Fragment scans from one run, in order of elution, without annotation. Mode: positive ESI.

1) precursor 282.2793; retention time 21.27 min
95.0743  0.08
135.0823  0.05
139.1194  0.05
211.2145  0.12
212.1991  0.06
240.0185  0.04
247.2929  0.14
252.2538  0.47
265.2576  0.33
282.2833  1.00

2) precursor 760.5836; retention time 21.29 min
183.9493  1.00
221.1289  0.04
547.3716  0.83
575.6105  0.11
743.5658  0.26

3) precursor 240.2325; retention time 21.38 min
86.1164  0.70
154.1822  0.18
155.1859  0.18
180.2261  0.11
181.2284  0.57
182.0924  0.11
182.9930  0.37
205.2044  0.29
222.2613  1.00
223.2357  0.63

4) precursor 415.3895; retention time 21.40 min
210.1499  0.13
212.2661  0.20
226.1734  0.09
334.3326  0.08
335.3657  0.22
352.4024  1.00
359.2454  0.07
370.3674  0.09
397.2673  0.28
398.2675  0.14

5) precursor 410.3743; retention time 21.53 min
148.1180  0.05
350.2986  1.00
352.3571  0.29
365.3845  0.05
368.9850  0.05
392.4439  0.24
393.3065  0.09

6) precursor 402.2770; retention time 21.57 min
258.2521  0.35
296.2871  0.48
317.2072  0.52
342.3557  0.78
343.2826  0.41
347.1445  0.47
357.3766  0.57
366.3171  0.63
367.1957  0.33
385.3477  1.00

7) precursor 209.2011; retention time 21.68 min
109.0662  0.08
135.0701  0.07
139.1266  0.15
149.1004  0.18
150.1670  0.11
153.1202  0.15
166.0155  0.11
167.1472  0.27
181.1211  0.19
191.1562  1.00

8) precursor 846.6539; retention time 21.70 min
173.0929  0.10
231.1492  0.19
289.0217  0.11
309.3261  0.08
347.2589  0.15
465.4874  0.10
661.7007  0.78
828.6394  0.20
829.6669  1.00
837.7621  0.08

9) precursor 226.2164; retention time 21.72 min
72.0666  0.18
86.1004  0.34
100.1166  0.22
123.0358  0.08
150.0551  0.07
166.1801  0.36
167.1682  0.27
184.0515  0.10
208.1385  1.00
209.2201  0.18

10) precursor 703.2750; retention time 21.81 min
184.0738  0.07
199.0063  0.10
235.0937  0.14
383.1425  0.17
433.1793  0.06
469.2206  0.19
531.2468  0.07
617.3110  1.00
618.2642  0.08
685.4108  0.08

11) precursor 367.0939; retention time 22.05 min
237.1241  0.06
307.2425  0.21
308.2525  0.08
309.0471  0.84
321.3613  0.06
331.2898  0.08
335.3013  0.06
340.0837  0.31
349.2446  1.00
350.2512  0.06

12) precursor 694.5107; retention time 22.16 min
307.2991  0.29
416.1266  0.05
677.5407  1.00
685.4519  0.04
686.0782  0.16

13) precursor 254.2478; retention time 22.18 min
86.0614  0.52
100.1215  0.48
138.0149  0.20
168.1450  0.22
194.1442  0.28
196.0388  0.49
222.1196  0.27
226.1675  0.19
236.1815  1.00
237.1990  0.36

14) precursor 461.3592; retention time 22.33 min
128.9530  0.07
140.1427  0.06
176.9923  0.15
348.2873  0.06
363.8691  0.05
383.1175  0.04
400.2217  0.05
417.2357  0.11
418.2409  1.00
437.8689  0.05

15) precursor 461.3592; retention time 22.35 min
373.3902  0.13
400.2136  0.10
401.4039  0.11
416.4397  0.10
417.3394  0.10
418.3197  1.00
419.3987  0.16
443.2993  0.46
444.3061  0.15
453.0813  0.44

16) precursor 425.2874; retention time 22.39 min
293.3264  0.20
322.3142  0.25
351.3665  0.15
365.3105  0.37
367.2964  0.13
379.4270  0.25
381.3050  0.14
384.8232  0.26
407.4063  1.00
408.3864  0.77

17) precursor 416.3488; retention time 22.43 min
283.3262  0.17
297.3377  0.13
305.1924  0.81
315.2626  0.14
356.2483  0.24
361.2271  0.17
371.3937  0.20
386.8999  0.16
398.3369  0.60
399.3524  1.00

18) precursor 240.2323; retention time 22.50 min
86.0932  0.84
107.0081  0.23
139.1360  0.29
154.1486  0.32
180.1929  0.28
181.1315  1.00
194.1933  0.31
195.1670  0.84
196.1000  0.38
199.0522  0.33

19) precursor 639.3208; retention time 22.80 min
369.2679  0.13
583.3519  0.26
611.4297  1.00
621.3325  0.05

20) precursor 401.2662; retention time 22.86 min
201.0702  0.22
283.3129  0.32
311.3728  0.17
327.3187  0.11
329.2552  0.21
341.2415  0.31
343.4185  0.15
345.2620  0.15
383.3577  1.00
392.9836  0.15

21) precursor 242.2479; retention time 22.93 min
97.9837  0.11
125.0615  0.14
128.1048  0.09
181.1877  0.11
182.1122  0.09
197.2037  0.12
200.2129  1.00
201.1628  0.10
224.1219  0.31
225.1134  0.41

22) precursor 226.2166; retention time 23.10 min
72.1067  0.25
86.0708  0.27
141.0795  0.18
142.0540  0.12
164.2051  0.13
166.1246  0.75
167.1751  0.51
184.1272  0.13
208.1935  1.00
209.2532  0.21

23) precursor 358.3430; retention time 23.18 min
206.0982  0.10
233.0974  0.09
258.2377  0.08
275.1814  0.09
295.2300  0.10
302.2637  0.20
303.1931  0.15
323.3718  0.08
340.3845  1.00
341.3082  0.57

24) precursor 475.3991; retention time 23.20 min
209.1811  0.05
321.3244  0.24
322.3125  0.05
363.3347  1.00
364.3248  0.16
403.4656  0.07
457.4375  0.04
460.4684  0.22
461.4743  0.06

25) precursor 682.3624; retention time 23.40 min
525.1801  0.17
581.2424  1.00
637.3053  0.51

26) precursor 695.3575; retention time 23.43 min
184.0606  0.25
396.2243  0.32
534.4787  0.22
563.2544  0.18
635.5518  0.16
637.4162  0.28
639.3559  0.30
646.8411  0.30
677.4304  1.00
678.5894  0.86

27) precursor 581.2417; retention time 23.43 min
147.1173  0.06
239.0475  0.07
337.0245  0.33
393.0873  0.49
394.0907  0.05
469.1190  0.24
525.1815  1.00
526.1849  0.17
581.2440  0.98

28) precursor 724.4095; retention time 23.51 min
364.2355  0.16
600.7209  0.19
637.4362  0.31
647.2901  0.15
674.4609  0.15
675.5550  0.75
690.5936  1.00
692.4335  0.24
706.5232  0.36
715.9479  0.17

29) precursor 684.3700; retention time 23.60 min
341.0168  0.07
526.1840  0.10
527.1879  0.14
569.3997  0.06
582.2455  0.34
583.2480  1.00
638.3095  0.05
639.3104  0.53

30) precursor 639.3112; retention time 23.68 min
393.0860  0.05
394.0894  0.08
395.0915  0.06
526.1839  0.14
527.1860  0.28
582.2453  0.23
583.2483  1.00
639.3113  0.15

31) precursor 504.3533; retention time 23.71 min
241.1682  1.00
287.1352  0.16
427.3384  0.12
486.4894  0.06
487.3606  0.34

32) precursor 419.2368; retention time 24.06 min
116.9978  0.28
193.0489  0.20
219.1580  0.06
221.1191  0.45
297.1429  1.00
401.2675  0.08

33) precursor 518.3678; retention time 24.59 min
115.0082  0.07
241.2284  1.00
301.2071  0.17
441.4523  0.27
501.4518  0.42

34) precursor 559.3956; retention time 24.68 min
405.1498  0.48
412.4009  0.59
418.4650  0.27
461.2309  0.29
501.2300  0.68
515.8539  0.28
525.3179  0.38
541.4706  1.00
542.5882  0.63
550.8093  0.44

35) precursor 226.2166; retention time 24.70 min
72.1050  0.39
86.0428  0.87
100.1263  0.41
138.1352  0.22
140.1540  0.25
165.9725  0.34
180.1297  0.31
191.2223  0.24
208.2305  1.00
209.1168  0.63

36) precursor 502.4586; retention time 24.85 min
140.0286  0.07
251.2407  0.04
363.3299  0.39
389.3728  0.08
390.3502  1.00

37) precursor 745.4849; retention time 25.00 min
184.0096  0.94
544.4686  0.69
546.6778  0.93
642.4193  0.75
660.3572  0.93
684.5414  0.99
701.3397  0.76
710.5378  0.86
727.6409  1.00
728.6836  0.86

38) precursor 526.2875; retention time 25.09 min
104.1067  0.18
105.1101  0.05
167.9796  0.16
184.0733  0.38
185.0768  0.13
186.0776  0.09
465.2346  0.81
508.3663  0.07
526.2870  1.00

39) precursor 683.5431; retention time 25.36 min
355.0278  0.14
427.1439  0.42
429.1773  0.64
623.6007  0.15
627.3304  0.13
638.4896  0.30
640.5618  0.13
647.5911  1.00
665.4814  0.31
666.4094  0.50

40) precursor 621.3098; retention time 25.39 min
565.3069  1.00
566.2957  0.27

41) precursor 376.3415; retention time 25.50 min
95.9460  0.06
113.1119  0.05
137.0185  0.30
187.8066  0.06
293.1847  0.17
301.2115  0.22
302.2141  1.00
358.2533  0.10
358.3126  0.05

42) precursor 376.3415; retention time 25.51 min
136.9323  0.11
235.2240  0.06
293.3273  0.11
301.3307  0.18
302.3219  1.00
303.2812  0.06
313.2332  0.12
321.2905  0.16
331.2647  0.17
359.4410  0.20

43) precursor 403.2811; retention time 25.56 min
283.2712  0.62
284.3512  0.44
329.1522  0.33
343.1234  0.19
345.3461  0.26
347.3750  0.22
361.3343  0.27
362.2505  0.17
385.4298  1.00
386.3449  0.18

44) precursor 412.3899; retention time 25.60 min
130.0092  0.15
226.0830  0.06
301.2689  0.12
327.2874  0.07
352.3059  0.37
353.2463  0.05
367.3775  0.23
394.4116  1.00
395.3156  0.26
403.7177  0.08

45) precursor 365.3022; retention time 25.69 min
97.0490  0.18
203.2046  0.12
253.1182  0.25
291.2847  0.16
305.2855  0.18
307.2812  0.18
309.3124  0.18
324.2717  0.13
329.3817  0.22
347.3130  1.00

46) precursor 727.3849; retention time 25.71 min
640.5251  0.06
664.6305  0.05
667.6649  0.16
668.8296  0.23
669.4639  1.00
671.4203  0.05
709.3000  0.11
710.1351  0.21

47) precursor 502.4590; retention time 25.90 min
140.1278  0.06
251.1737  0.07
363.4503  0.47
377.2262  0.43
389.4541  0.07
390.3564  1.00
391.4610  0.13
457.4607  0.11
484.4720  0.12
485.3933  0.30

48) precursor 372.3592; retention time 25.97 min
98.0961  0.39
283.2631  1.00
287.1637  0.08
315.2321  0.19

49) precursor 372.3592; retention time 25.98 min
283.2853  1.00
287.0033  0.09
309.3736  0.11
312.1869  0.06
313.2271  0.07
327.3879  0.18
354.4274  0.26
355.3316  0.31
356.1703  0.36
357.0728  0.07

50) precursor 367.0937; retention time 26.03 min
111.0926  0.10
123.1299  0.26
137.0683  0.14
151.1764  0.10
165.0396  0.11
193.1033  0.09
309.0181  1.00
331.3027  0.16
340.1382  0.32
349.2952  0.77

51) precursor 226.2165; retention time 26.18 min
72.0566  0.30
94.0820  0.10
123.1661  0.05
127.0385  0.11
154.1321  0.12
166.1798  0.27
168.1852  0.07
184.0973  0.05
198.1872  0.05
208.2490  1.00

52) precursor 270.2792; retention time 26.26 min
60.0833  0.13
153.0025  0.11
182.1034  0.09
185.0568  0.23
189.1476  0.09
210.0002  0.20
227.1291  0.10
228.1584  0.09
252.0819  1.00
253.2545  0.28

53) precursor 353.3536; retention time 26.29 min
109.0716  0.11
151.1014  0.23
165.0299  0.14
191.2253  0.14
233.2828  0.09
293.3005  0.20
294.1664  0.09
308.3307  0.31
335.3680  1.00
336.3960  0.24

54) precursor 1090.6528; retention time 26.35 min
427.3524  0.34
441.4261  0.61
487.2972  0.33
627.4961  0.67
641.5837  0.37
687.4326  1.00
813.6202  0.51
827.6022  0.67
873.6199  0.88
1013.7150  0.72

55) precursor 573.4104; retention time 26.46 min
426.4571  0.60
487.5027  0.50
488.3822  0.32
497.3840  0.39
513.2657  0.32
514.3873  0.33
515.3409  0.28
555.5665  1.00
556.5758  0.33
564.7273  0.26

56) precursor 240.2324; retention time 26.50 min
86.1215  0.52
100.1358  0.38
154.1913  0.17
180.2019  0.62
181.2031  0.65
195.1135  0.58
198.1653  0.23
199.0918  0.26
222.2167  1.00
223.2567  0.88

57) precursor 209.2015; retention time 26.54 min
108.0214  0.05
121.0295  0.09
135.0854  0.17
139.0166  0.16
149.0779  0.29
151.1600  0.09
167.1578  0.19
168.1328  0.22
181.1590  0.20
191.2034  1.00

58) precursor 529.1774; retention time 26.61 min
339.9891  0.08
391.4199  0.08
399.2369  0.12
444.3380  0.09
466.3492  0.08
469.3265  0.14
471.2734  0.10
485.6664  0.14
511.4189  0.40
512.2242  1.00

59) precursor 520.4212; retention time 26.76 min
309.3033  0.12
502.8333  0.12
503.4619  1.00

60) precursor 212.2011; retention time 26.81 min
57.9536  0.08
100.1181  0.15
113.1215  0.12
125.1018  0.11
141.0987  0.22
151.0876  0.08
152.1304  0.73
154.0916  0.36
194.1724  1.00
195.1699  0.49

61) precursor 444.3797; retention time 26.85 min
327.3701  0.16
359.1311  0.15
381.3380  0.58
384.3877  0.20
385.3945  0.13
386.2456  0.14
399.3655  0.44
400.4723  0.17
426.3673  1.00
427.4359  0.86

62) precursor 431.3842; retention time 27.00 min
149.0781  0.05
163.0714  0.09
173.0960  0.30
191.1035  0.07
198.1474  0.05
209.1187  0.14
226.1518  0.09
228.1556  0.18
244.1049  1.00
386.2547  0.06

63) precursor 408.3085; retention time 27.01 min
178.1211  0.14
221.1758  0.14
248.1621  0.57
249.1662  0.44
250.1780  0.90
266.1724  0.93
267.1756  1.00
268.1778  0.24
390.2987  0.32
408.3102  0.35

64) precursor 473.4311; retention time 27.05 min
239.2431  0.11
311.3125  0.12
413.3297  0.13
414.4634  0.12
417.2259  0.59
441.4103  0.09
445.1990  0.10
455.4118  1.00
456.4562  0.40
457.2000  0.10

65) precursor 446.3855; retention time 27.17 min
373.2803  0.12
386.0926  0.25
389.3902  0.11
391.2160  0.14
401.4135  0.18
411.3746  0.13
428.4246  0.43
429.3847  0.85
430.1452  1.00
431.0668  0.11

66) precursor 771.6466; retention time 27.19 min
184.0514  0.06
503.6095  0.08
630.6059  0.05
686.9157  0.07
711.7336  0.05
712.7040  0.27
713.7053  0.05
753.1431  0.05
754.6370  1.00

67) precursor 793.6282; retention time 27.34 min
606.6947  0.25
607.5584  0.40
608.6981  1.00
635.7556  0.22
638.0537  0.29
717.5037  0.22
733.5002  0.30
734.7570  0.36
735.6402  0.86
775.5675  0.29

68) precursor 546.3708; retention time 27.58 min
460.4737  0.07
461.1750  0.09
462.2032  0.08
486.0509  0.18
487.3595  0.48
488.3501  0.13
502.1586  0.08
503.2250  0.12
528.5488  0.37
529.3875  1.00

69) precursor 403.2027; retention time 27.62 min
283.3442  0.06
291.1620  0.06
329.2059  0.06
347.1241  1.00
348.1650  0.07
385.4228  0.16

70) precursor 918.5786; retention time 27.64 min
255.2183  0.46
301.1906  0.25
315.2436  0.11
441.4238  0.22
455.4230  0.50
501.3754  0.61
641.5546  0.40
655.5790  0.26
701.5030  1.00
841.6624  0.42

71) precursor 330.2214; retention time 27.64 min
98.9839  0.40
128.9538  0.90
233.0172  0.22
270.2425  1.00
282.0154  0.26

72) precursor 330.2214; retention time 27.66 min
130.1270  0.19
245.1298  0.25
253.1387  0.13
255.0373  0.17
267.0750  0.10
268.3326  0.11
270.2822  1.00
274.2635  0.11
312.3139  0.43
313.2384  0.24

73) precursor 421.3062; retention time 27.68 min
193.0916  0.04
333.3913  0.04
347.4178  0.04
361.3206  0.14
375.3548  0.06
376.3109  1.00
393.4609  0.04
403.3662  0.73
404.4471  0.09

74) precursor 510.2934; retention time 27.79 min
104.1068  0.46
124.9375  0.05
167.9797  0.55
184.0735  0.21
291.1938  0.10
384.2280  0.08
426.3115  0.23
449.2403  1.00
467.2503  0.10
510.2926  0.28

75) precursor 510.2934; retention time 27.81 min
167.9565  0.08
384.3481  0.09
426.3907  0.13
449.3356  1.00
450.3381  0.07
492.5663  0.07
493.5736  0.07

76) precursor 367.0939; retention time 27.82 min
95.0851  0.42
97.1012  0.59
109.1013  0.66
111.1172  0.49
123.1166  1.00
125.1323  0.48
128.9530  0.45
137.1319  0.62
149.0607  0.43
352.1769  0.38

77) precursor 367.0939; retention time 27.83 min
109.0845  0.06
123.0653  0.07
136.9831  0.08
181.1488  0.05
223.2817  0.08
307.1623  0.16
309.0096  1.00
311.3144  0.05
340.0857  0.45
349.3180  0.73

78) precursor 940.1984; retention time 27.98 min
340.0775  0.13
566.2109  1.00
584.1998  0.60
855.6556  0.05
880.7728  0.04
922.6851  0.06
923.3585  0.05

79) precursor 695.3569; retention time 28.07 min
571.5615  0.45
593.5893  0.48
594.5027  1.00
597.5940  0.48
610.3513  0.56
632.2756  0.56
635.5493  0.35
637.4750  0.71
641.4594  0.34
677.5945  0.85

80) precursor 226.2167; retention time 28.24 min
86.1206  0.49
124.1238  0.15
128.9202  0.16
137.1432  0.13
141.1483  0.26
166.1290  0.33
170.1278  0.13
184.1514  0.21
191.1332  0.30
209.1967  1.00

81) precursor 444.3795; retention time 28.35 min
188.2417  0.50
223.1871  0.31
318.3643  0.36
381.4429  0.21
384.3342  0.27
388.3564  0.26
399.0308  0.25
426.3641  0.88
427.3770  1.00
429.2161  0.55

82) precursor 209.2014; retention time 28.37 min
100.0391  0.05
121.0748  0.08
135.1380  0.08
149.0666  0.07
151.0897  0.08
163.0995  0.19
167.0623  0.17
182.2272  0.13
191.1044  1.00
192.0588  0.09

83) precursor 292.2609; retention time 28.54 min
108.0801  0.05
128.9534  0.57
167.0494  0.07
175.9238  0.07
241.2760  0.06
261.8143  0.07
274.1813  0.09
292.2610  1.00

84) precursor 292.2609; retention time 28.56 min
124.0343  0.20
151.1445  0.32
209.2143  0.30
232.1695  0.42
236.1001  0.29
243.1050  0.22
248.1888  0.20
257.2694  0.41
274.2564  0.42
275.3389  1.00

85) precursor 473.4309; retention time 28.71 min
174.1606  0.58
237.2246  0.17
413.2914  0.28
415.3911  0.37
416.3961  0.23
417.4827  0.51
429.3810  0.29
443.3740  0.20
455.3863  1.00
456.4381  0.46

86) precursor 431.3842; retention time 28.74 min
173.1650  0.19
174.0991  0.17
210.2382  0.13
227.1757  0.17
228.1790  0.58
229.1808  0.58
244.2058  0.74
245.1735  1.00
312.3278  0.14
415.3499  0.19

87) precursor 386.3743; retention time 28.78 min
201.2193  0.10
297.3079  0.22
323.3204  0.14
326.2012  0.11
327.2113  0.21
329.2616  0.14
341.3019  0.31
351.3535  0.10
368.3825  1.00
369.3493  0.64

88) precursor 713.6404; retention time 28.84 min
184.0064  0.16
328.3957  1.00
383.2075  0.15
521.3617  0.14
628.1860  0.18
646.3179  0.15
655.6944  0.25
669.7009  0.13
695.6207  0.84
696.9716  0.25

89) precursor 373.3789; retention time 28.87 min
128.9529  0.64
228.7453  0.37
251.8122  0.42
284.2660  0.79
312.3174  1.00
334.3725  0.39
343.2767  0.56
351.7033  0.53
356.3491  0.42
371.2739  0.62

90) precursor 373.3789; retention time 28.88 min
163.1493  0.17
175.1323  0.11
187.1045  0.24
285.2053  0.11
313.2907  0.14
317.2669  0.19
329.1634  0.12
355.3289  1.00
357.3910  0.27
365.1181  0.18

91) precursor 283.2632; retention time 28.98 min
95.0853  0.28
97.1011  0.17
109.1012  0.17
111.1171  0.20
135.1166  0.25
149.1323  0.14
163.1480  0.30
191.1780  0.14
247.2419  0.15
283.2647  1.00

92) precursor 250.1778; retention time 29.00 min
94.1101  0.01
133.1410  0.01
144.9277  0.01
164.9204  0.03
216.2321  0.01
216.8212  0.01
223.9758  0.03
232.0756  0.03
241.9876  0.10
250.1776  1.00

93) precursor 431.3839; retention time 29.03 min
98.9840  0.81
208.9533  0.22
210.9505  0.09
311.2938  0.43
312.2979  1.00
361.0259  0.04
373.2864  0.07

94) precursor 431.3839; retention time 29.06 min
173.1676  0.18
198.2415  0.13
209.0718  0.14
228.1561  0.69
244.1699  1.00
311.3249  0.21
312.3450  0.34
318.9948  0.19
320.9854  0.25
413.4609  0.26

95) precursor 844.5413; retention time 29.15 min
241.1261  0.34
255.2303  0.10
387.2723  0.07
427.3608  0.25
441.3213  0.50
515.2648  0.05
573.3720  0.12
627.4774  1.00
659.7227  0.17
755.5980  0.09

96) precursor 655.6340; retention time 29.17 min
221.1960  0.15
309.2464  0.13
535.4688  0.19
571.3705  0.14
597.5068  0.13
599.5653  0.15
611.0803  0.12
637.5529  0.46
638.4445  1.00
649.6263  0.19

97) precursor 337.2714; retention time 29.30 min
151.1280  0.12
179.1004  0.11
249.1322  0.10
279.2314  0.18
281.2953  0.12
295.2079  0.09
301.2823  0.17
307.3056  1.00
319.3145  0.85
320.2014  0.11

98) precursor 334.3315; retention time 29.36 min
170.2196  0.04
184.2022  0.09
224.2736  0.06
238.2796  0.11
250.2285  0.12
264.2976  0.07
278.3033  0.06
292.2905  0.05
299.3664  0.15
317.3140  1.00

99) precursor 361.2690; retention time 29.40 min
115.0244  0.13
151.0654  0.10
193.1560  0.08
259.2787  0.15
287.2678  0.10
301.2224  0.08
305.1438  1.00
319.1876  0.15
343.3405  0.58
359.3730  0.24

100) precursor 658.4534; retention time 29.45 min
201.1438  0.06
241.1645  0.85
255.1405  0.24
387.3026  0.07
441.3495  1.00
455.4756  0.06
587.3561  0.14
640.8292  0.07
641.5959  0.18

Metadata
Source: Homo sapiens
Acquired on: LTQ Orbitrap Velos
Method: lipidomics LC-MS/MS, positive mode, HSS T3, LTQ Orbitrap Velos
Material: primary lung fibroblasts
Treatment: mock infection (no virus)
Time: 36 h
Data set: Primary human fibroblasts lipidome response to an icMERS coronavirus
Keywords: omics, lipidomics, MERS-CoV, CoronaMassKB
